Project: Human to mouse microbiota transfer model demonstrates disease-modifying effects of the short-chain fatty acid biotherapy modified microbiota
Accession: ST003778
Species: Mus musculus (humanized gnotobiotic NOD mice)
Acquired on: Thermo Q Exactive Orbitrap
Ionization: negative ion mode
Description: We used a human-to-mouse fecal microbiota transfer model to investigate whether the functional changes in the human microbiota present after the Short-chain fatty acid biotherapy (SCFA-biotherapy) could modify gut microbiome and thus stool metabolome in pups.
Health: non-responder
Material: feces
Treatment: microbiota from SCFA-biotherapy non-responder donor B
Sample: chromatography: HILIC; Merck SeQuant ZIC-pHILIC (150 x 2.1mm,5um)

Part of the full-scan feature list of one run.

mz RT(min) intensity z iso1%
263.0407 14.85 3.4e5 - -
152.0595 14.87 2.1e6 - -
222.0439 14.87 1.1e6 - -
325.0347 14.87 9.9e5 - -
487.1756 14.87 6.6e5 - -
245.0778 14.87 5.9e5 - -
417.1615 14.87 4.9e5 - -
184.0614 14.87 4.5e5 - -
273.0612 14.89 1.8e6 - -
290.0702 14.89 1.2e6 - -
488.1618 14.89 6.3e5 - -
243.0619 14.89 6.0e5 - -
228.0512 14.89 4.4e5 - -
486.0896 14.89 4.3e5 - -
303.0716 14.90 2.7e6 - -
224.0674 14.90 2.2e6 1 16
280.1052 14.90 1.4e6 - -
297.1452 14.90 6.2e5 - -
453.1019 14.90 6.0e5 - -
208.0202 14.90 4.5e5 - -
446.1838 14.90 4.4e5 - -
347.1210 14.90 3.5e5 - -
270.0733 14.90 3.5e5 - -
528.0982 14.90 3.4e5 - -
418.1571 14.90 3.2e5 - -
286.0599 14.92 2.7e6 - -
308.0985 14.92 2.1e6 1 18
146.0652 14.92 1.9e6 - -
305.1066 14.92 6.4e5 - -
169.0309 14.92 5.9e5 - -
389.1670 14.92 5.9e5 - -
330.0960 14.92 5.7e5 - -
248.0231 14.92 4.6e5 - -
380.1192 14.92 3.5e5 - -
368.1191 14.92 3.4e5 - -
94.0293 14.92 3.4e5 - -
340.1251 14.93 1.9e6 - -
146.0259 14.93 1.7e6 - -
150.0228 14.93 1.5e6 - -
202.0032 14.93 1.4e6 - -
